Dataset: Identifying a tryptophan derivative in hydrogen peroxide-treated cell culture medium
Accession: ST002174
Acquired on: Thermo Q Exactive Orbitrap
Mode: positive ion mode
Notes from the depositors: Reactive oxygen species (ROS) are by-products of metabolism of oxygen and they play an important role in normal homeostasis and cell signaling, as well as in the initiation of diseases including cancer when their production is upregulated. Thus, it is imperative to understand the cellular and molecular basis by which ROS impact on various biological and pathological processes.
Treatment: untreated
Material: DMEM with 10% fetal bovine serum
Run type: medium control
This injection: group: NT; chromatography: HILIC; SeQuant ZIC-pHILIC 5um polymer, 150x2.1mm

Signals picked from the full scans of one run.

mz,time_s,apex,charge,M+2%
219.079,326,4.7e4,-,-
137.046,326,3.7e4,-,-
150.055,328,3.9e5,1,-
212.039,328,6.7e4,-,-
102.055,328,6.2e4,-,-
241.104,328,5.2e4,-,-
230.151,332,4.4e4,-,-
138.019,332,3.4e4,-,-
128.071,333,1.4e5,-,-
206.081,333,1.0e5,1,-
189.123,333,8.9e4,-,-
269.160,333,3.8e4,-,-
226.128,335,4.0e4,-,-
190.143,336,4.6e4,-,-
137.082,337,5.9e4,-,-
156.102,339,9.7e4,-,-
335.105,341,9.1e4,1,-
211.996,341,6.7e4,-,-
127.050,341,5.2e4,-,-
75.056,341,5.0e4,-,-
219.133,341,4.4e4,-,-
128.107,341,4.3e4,-,-
294.253,343,1.5e5,1,-
174.112,343,8.7e4,-,-
117.066,343,6.8e4,-,-
100.040,344,8.6e4,-,-
212.039,344,7.7e4,-,-
270.181,346,6.2e4,-,-
67.399,347,7.6e4,-,-
224.012,347,3.8e4,-,-
480.187,350,2.3e5,-,-
282.190,350,1.6e5,1,-
307.130,350,9.4e4,-,-
183.087,350,5.9e4,-,-
215.175,350,5.2e4,-,-
295.097,350,3.9e4,-,-
269.180,351,2.7e5,-,-
270.178,351,1.9e5,-,-
268.182,351,1.3e5,-,-
270.019,351,1.1e5,-,-
67.399,351,8.8e4,-,-
212.150,351,8.6e4,-,-
272.102,351,7.8e4,-,-
140.045,351,7.6e4,-,-
137.030,351,6.6e4,-,-
242.222,351,4.5e4,-,-
231.213,351,3.9e4,-,-
67.150,352,5.6e4,-,-
71.565,352,5.2e4,-,-
268.859,352,4.4e4,-,-
296.094,352,3.5e4,-,-
374.071,354,1.4e5,-,-
373.074,355,2.1e5,-,-
133.998,355,1.7e5,-,-
481.184,355,1.6e5,-,-
372.077,355,1.4e5,-,-
479.191,355,1.3e5,-,-
135.026,355,8.9e4,-,-
263.220,355,5.9e4,-,-
138.004,355,4.9e4,-,-
303.523,355,4.8e4,-,-
88.007,355,4.7e4,-,-
199.972,355,4.3e4,-,-
137.037,355,3.9e4,-,-
256.107,355,3.8e4,-,-
291.082,355,3.5e4,-,-
304.247,355,3.4e4,-,-
100.022,356,8.8e4,-,-
137.031,356,8.6e4,-,-
226.227,356,6.5e4,-,-
179.060,356,5.8e4,-,-
165.113,356,5.3e4,-,-
269.021,357,2.1e5,-,-
191.048,357,6.3e4,-,-
134.055,359,1.7e5,-,-
220.176,360,2.2e5,-,-
175.053,360,1.9e5,-,-
264.081,360,1.1e5,-,-
88.037,360,5.3e4,-,-
88.039,360,4.2e4,-,-
219.939,360,3.5e4,-,-
268.237,360,3.4e4,-,-
220.059,361,2.2e5,-,-
305.029,361,1.4e5,1,-
140.030,361,1.3e5,-,-
148.042,362,3.3e5,-,-
252.243,362,1.3e5,-,-
268.025,362,8.6e4,-,-
174.076,362,7.8e4,-,-
177.991,362,6.4e4,-,-
93.022,362,4.7e4,-,-
135.024,362,4.2e4,-,-
220.178,364,1.9e5,-,-
212.038,364,9.3e4,-,-
135.117,364,4.7e4,-,-
222.124,364,4.2e4,-,-
257.112,364,4.0e4,-,-
97.040,364,3.8e4,-,-
176.037,364,3.7e4,-,-
243.123,365,4.5e4,-,-
